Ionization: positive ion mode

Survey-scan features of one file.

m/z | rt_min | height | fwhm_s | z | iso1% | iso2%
623.298 | 6.46 | 1.5e4 | 9 | 1 | 30 | -
757.923 | 6.46 | 1.2e4 | 2 | 2 | 71 | -
282.652 | 6.46 | 1.1e4 | 5 | - | - | -
470.288 | 6.46 | 1.1e4 | 3 | 2 | 61 | -
590.331 | 6.46 | 1.0e4 | 6 | 1 | 39 | 23
373.871 | 6.46 | 9.2e3 | 4 | 3 | 61 | -
955.548 | 6.46 | 4.1e4 | 3 | 1 | 45 | 19
184.072 | 6.46 | 2.5e4 | 4 | - | - | -
802.000 | 6.46 | 1.5e4 | 3 | 2 | 88 | -
533.843 | 6.46 | 1.3e4 | 3 | - | - | -
533.343 | 6.46 | 1.2e4 | 2 | - | - | -
435.221 | 6.46 | 1.1e4 | 5 | - | - | -
917.600 | 6.46 | 1.1e4 | 3 | 1 | 48 | -
939.571 | 6.46 | 6.9e3 | 3 | 1 | 57 | -
805.001 | 6.46 | 5.9e3 | 3 | 2 | 81 | -
715.894 | 6.46 | 5.6e3 | 4 | 2 | 77 | -
625.454 | 6.47 | 3.3e4 | 3 | 1 | 32 | -
524.162 | 6.47 | 3.1e4 | 3 | - | - | -
289.654 | 6.47 | 2.3e4 | 3 | - | - | -
518.776 | 6.47 | 1.5e4 | 3 | 1 | 16 | -
526.892 | 6.47 | 1.5e4 | 3 | - | - | -
770.961 | 6.47 | 1.0e4 | 3 | 2 | 78 | -
240.099 | 6.47 | 9.7e3 | 5 | - | - | -
999.598 | 6.47 | 9.2e3 | 3 | - | - | -
917.590 | 6.47 | 9.1e3 | 3 | 1 | 57 | -
728.934 | 6.47 | 9.0e3 | 3 | 2 | 82 | -
759.971 | 6.47 | 8.5e3 | 3 | 1 | 42 | -
552.319 | 6.47 | 8.5e3 | 4 | 2 | 59 | -
271.650 | 6.47 | 8.3e3 | 6 | - | - | -
280.959 | 6.47 | 7.9e3 | 3 | - | - | -
550.318 | 6.47 | 6.9e3 | 3 | 2 | 51 | -
288.642 | 6.47 | 6.3e3 | 2 | - | - | -
501.300 | 6.47 | 6.2e3 | 2 | 2 | 45 | -
709.959 | 6.47 | 5.3e3 | 3 | - | - | -
420.287 | 6.47 | 4.0e4 | 3 | 1 | 21 | -
491.311 | 6.47 | 3.9e4 | 3 | 2 | 58 | -
284.295 | 6.47 | 3.6e4 | 4 | 1 | 19 | -
417.236 | 6.47 | 3.2e4 | 4 | 1 | 20 | -
717.947 | 6.47 | 2.9e4 | 3 | 2 | 76 | -
736.919 | 6.47 | 1.8e4 | 3 | 2 | 74 | -
875.589 | 6.47 | 1.7e4 | 3 | 1 | 50 | 17
230.638 | 6.47 | 1.5e4 | 3 | 2 | 44 | -
508.287 | 6.47 | 1.5e4 | 3 | 2 | 54 | -
273.667 | 6.47 | 1.3e4 | 5 | - | - | -
477.779 | 6.47 | 1.2e4 | 3 | - | - | -
981.615 | 6.47 | 9.9e3 | 3 | 1 | 68 | 35
870.492 | 6.47 | 9.2e3 | 3 | 1 | 46 | -
562.316 | 6.47 | 8.0e3 | 4 | - | - | -
290.640 | 6.47 | 7.9e3 | 5 | 2 | 43 | -
441.052 | 6.47 | 7.4e3 | 2 | - | - | -
499.531 | 6.47 | 7.1e3 | 3 | - | - | -
998.090 | 6.47 | 7.0e3 | 3 | 1 | 36 | -
468.762 | 6.47 | 5.9e3 | 3 | - | - | -
159.946 | 6.47 | 5.4e3 | 5 | - | - | -
456.217 | 6.48 | 3.5e4 | 4 | - | - | -
364.261 | 6.48 | 2.1e4 | 3 | 1 | 20 | -
703.575 | 6.48 | 1.9e4 | 10 | - | - | -
251.152 | 6.48 | 1.3e4 | 4 | - | - | -
510.284 | 6.48 | 1.2e4 | 4 | 2 | 61 | -
247.630 | 6.48 | 1.1e4 | 5 | 2 | 27 | -
451.212 | 6.48 | 1.1e4 | 5 | - | - | -
395.256 | 6.48 | 1.0e4 | 4 | 1 | 23 | -
449.785 | 6.48 | 1.0e4 | 3 | - | - | -
460.500 | 6.48 | 1.0e4 | 3 | - | - | -
897.559 | 6.48 | 9.4e3 | 3 | 1 | 60 | 31
507.287 | 6.48 | 9.0e3 | 4 | - | - | -
415.191 | 6.48 | 6.9e3 | 4 | - | - | -
694.894 | 6.48 | 6.8e3 | 3 | 2 | 76 | -
443.625 | 6.48 | 6.8e3 | 3 | - | - | -
240.622 | 6.48 | 5.3e3 | 3 | - | - | -
494.217 | 6.48 | 1.4e4 | 3 | - | - | -
476.748 | 6.48 | 1.2e4 | 4 | - | - | -
787.603 | 6.48 | 6.5e3 | 22 | - | - | -
788.608 | 6.48 | 5.4e3 | 8 | - | - | -
474.227 | 6.49 | 2.2e4 | 4 | - | - | -
260.658 | 6.49 | 2.0e4 | 4 | 2 | 27 | -
522.252 | 6.49 | 2.4e4 | 5 | - | - | -
506.277 | 6.49 | 1.3e4 | 6 | - | - | -
539.244 | 6.49 | 9.3e3 | 4 | 1 | 28 | -
626.374 | 6.50 | 6.4e3 | 3 | - | - | -
564.297 | 6.50 | 6.1e3 | 4 | - | - | -
327.287 | 6.50 | 6.1e3 | 4 | - | - | -
321.209 | 6.51 | 2.2e4 | 2 | - | - | -
198.939 | 6.51 | 1.7e4 | 1 | - | - | -
231.905 | 6.51 | 1.1e4 | 3 | - | - | -
151.031 | 6.51 | 1.0e4 | 2 | - | - | -
280.092 | 6.51 | 9.4e3 | 1 | - | - | -
255.942 | 6.51 | 7.3e3 | 2 | - | - | -
533.387 | 6.52 | 1.1e4 | 9 | - | - | -
548.369 | 6.52 | 7.3e3 | 2 | - | - | -
305.662 | 6.52 | 6.0e3 | 3 | 2 | 41 | -
572.371 | 6.52 | 3.6e4 | 3 | 1 | 29 | -
594.351 | 6.52 | 1.4e4 | 3 | 1 | 30 | 27
273.169 | 6.52 | 8.6e3 | 3 | - | - | -
625.392 | 6.52 | 8.0e3 | 31 | - | - | -
562.244 | 6.52 | 5.7e3 | 9 | - | - | -
518.259 | 6.53 | 2.6e4 | 3 | 1 | 24 | -
300.991 | 6.53 | 8.0e3 | 6 | - | - | -
428.336 | 6.53 | 7.5e3 | 16 | - | - | -
480.534 | 6.54 | 2.3e4 | 3 | - | - | -
497.347 | 6.54 | 5.4e3 | 7 | - | - | -
406.277 | 6.54 | 2.4e4 | 4 | 1 | 21 | -
342.336 | 6.55 | 2.4e4 | 3 | 1 | 22 | -
362.234 | 6.55 | 6.0e3 | 5 | - | - | -
267.651 | 6.55 | 5.6e3 | 3 | - | - | -
399.178 | 6.55 | 9.1e3 | 3 | - | - | -
81.520 | 6.56 | 2.0e4 | 32 | - | - | -
411.094 | 6.56 | 1.8e4 | 3 | 1 | 32 | 21
255.942 | 6.56 | 6.0e3 | 3 | - | - | -
355.069 | 6.56 | 5.4e3 | 3 | - | - | -
274.656 | 6.56 | 9.4e3 | 3 | - | - | -
167.012 | 6.56 | 8.6e3 | 30 | - | - | -
371.097 | 6.56 | 5.8e3 | 4 | - | - | -
452.374 | 6.56 | 5.7e3 | 3 | - | - | -
326.378 | 6.57 | 2.5e4 | 3 | 1 | 22 | -
600.467 | 6.57 | 5.3e3 | 5 | 1 | 33 | -
621.301 | 6.58 | 5.9e3 | 5 | - | - | -
637.265 | 6.58 | 5.5e3 | 7 | 1 | 35 | -
524.298 | 6.59 | 3.2e4 | 7 | - | - | -
512.308 | 6.59 | 9.8e3 | 3 | 2 | 54 | -
440.412 | 6.60 | 4.1e4 | 3 | 1 | 26 | 4
252.643 | 6.60 | 9.5e3 | 2 | 2 | 21 | -
414.358 | 6.61 | 1.1e4 | 3 | 1 | 28 | -
556.442 | 6.61 | 6.7e3 | 5 | 1 | 29 | -
358.366 | 6.61 | 6.3e3 | 3 | 1 | 27 | -
784.578 | 6.61 | 7.8e3 | 15 | - | - | -
358.371 | 6.61 | 6.7e3 | 3 | 1 | 25 | -
483.288 | 6.62 | 3.0e4 | 3 | 2 | 51 | -
464.814 | 6.62 | 3.0e4 | 3 | - | - | -
292.300 | 6.62 | 2.5e4 | 4 | - | - | -
441.211 | 6.62 | 1.3e4 | 3 | 1 | 26 | -
465.811 | 6.62 | 1.1e4 | 2 | - | - | -
310.309 | 6.62 | 8.9e3 | 5 | 1 | 22 | -
512.416 | 6.62 | 7.3e3 | 4 | 1 | 25 | -
965.563 | 6.62 | 6.5e3 | 3 | 1 | 52 | 22
293.300 | 6.62 | 5.7e3 | 4 | - | - | -
243.647 | 6.62 | 1.9e4 | 5 | - | - | -
482.234 | 6.62 | 1.7e4 | 5 | - | - | -
441.206 | 6.62 | 1.3e4 | 4 | 1 | 27 | -
520.234 | 6.62 | 1.0e4 | 4 | 1 | 39 | 47
565.256 | 6.62 | 9.6e3 | 5 | 1 | 28 | -
525.308 | 6.62 | 9.6e3 | 2 | 1 | 16 | -
446.302 | 6.62 | 8.1e3 | 4 | 1 | 26 | -
244.146 | 6.62 | 7.5e3 | 5 | - | - | -
390.278 | 6.62 | 6.0e3 | 4 | - | - | -
293.307 | 6.62 | 5.3e3 | 3 | - | - | -
530.358 | 6.63 | 2.9e4 | 3 | 1 | 22 | -
443.250 | 6.63 | 1.7e4 | 5 | - | - | -
528.344 | 6.63 | 9.9e3 | 3 | 1 | 22 | -
310.313 | 6.63 | 8.9e3 | 4 | - | - | -
270.605 | 6.63 | 1.3e4 | 5 | 2 | 28 | -
485.280 | 6.64 | 6.8e3 | 3 | 2 | 47 | -
309.279 | 6.64 | 6.8e3 | 3 | - | - | -
494.318 | 6.64 | 6.7e3 | 8 | - | - | -
293.665 | 6.64 | 2.7e4 | 3 | 2 | 37 | -
468.527 | 6.64 | 5.7e3 | 2 | - | - | -
450.298 | 6.65 | 1.8e4 | 4 | 1 | 20 | -
253.633 | 6.65 | 1.7e4 | 3 | - | - | -
490.288 | 6.65 | 1.4e4 | 4 | - | - | -
463.213 | 6.65 | 8.4e3 | 4 | - | - | -
736.489 | 6.66 | 7.5e3 | 4 | 1 | 42 | -
255.945 | 6.66 | 5.5e3 | 3 | - | - | -
142.977 | 6.67 | 2.1e4 | 30 | - | - | -
736.480 | 6.67 | 8.6e3 | 4 | 1 | 37 | -
510.586 | 6.67 | 1.4e4 | 3 | - | - | -
594.306 | 6.67 | 1.1e4 | 3 | 1 | 33 | -
283.661 | 6.68 | 7.2e3 | 3 | - | - | -
125.084 | 6.68 | 6.3e3 | 12 | - | - | -
766.532 | 6.68 | 6.2e3 | 5 | 1 | 42 | -
280.160 | 6.68 | 5.4e3 | 3 | - | - | -
692.462 | 6.69 | 7.6e3 | 4 | 1 | 34 | -
371.273 | 6.70 | 3.7e4 | 4 | 1 | 21 | -
305.268 | 6.70 | 3.0e4 | 4 | 1 | 20 | -
284.226 | 6.70 | 2.0e4 | 3 | 1 | 11 | -
350.325 | 6.70 | 3.3e4 | 4 | 1 | 21 | -
349.294 | 6.70 | 1.7e4 | 4 | - | - | -
722.505 | 6.70 | 1.1e4 | 5 | 1 | 40 | -
394.352 | 6.70 | 7.4e3 | 4 | 1 | 31 | -
343.223 | 6.70 | 6.1e3 | 2 | 1 | 29 | -
483.288 | 6.71 | 1.1e4 | 4 | 2 | 56 | -
151.095 | 6.71 | 8.6e3 | 4 | - | - | -
464.703 | 6.72 | 2.3e4 | 4 | 1 | 11 | -
228.233 | 6.72 | 1.6e4 | 3 | - | - | -
465.537 | 6.72 | 7.9e3 | 3 | - | - | -
678.478 | 6.72 | 1.5e4 | 4 | 1 | 35 | -
464.814 | 6.72 | 8.0e3 | 3 | 1 | 28 | -
426.358 | 6.72 | 5.8e3 | 3 | - | - | -
648.436 | 6.73 | 6.3e3 | 2 | 1 | 42 | -
570.244 | 6.73 | 5.2e3 | 3 | - | - | -
245.635 | 6.73 | 1.3e4 | 4 | 2 | 29 | -
490.264 | 6.73 | 6.1e3 | 3 | 1 | 28 | -
506.358 | 6.74 | 1.4e4 | 5 | - | - | -
474.296 | 6.74 | 1.3e4 | 5 | 1 | 36 | -
447.217 | 6.74 | 7.1e3 | 5 | - | - | -
538.345 | 6.74 | 5.5e3 | 10 | - | - | -
634.451 | 6.75 | 2.0e4 | 4 | 1 | 32 | 8
255.942 | 6.75 | 5.4e3 | 3 | - | - | -
125.082 | 6.76 | 6.7e3 | 4 | - | - | -
604.411 | 6.76 | 5.9e3 | 3 | 1 | 37 | -
590.426 | 6.76 | 2.4e4 | 5 | 1 | 31 | 7
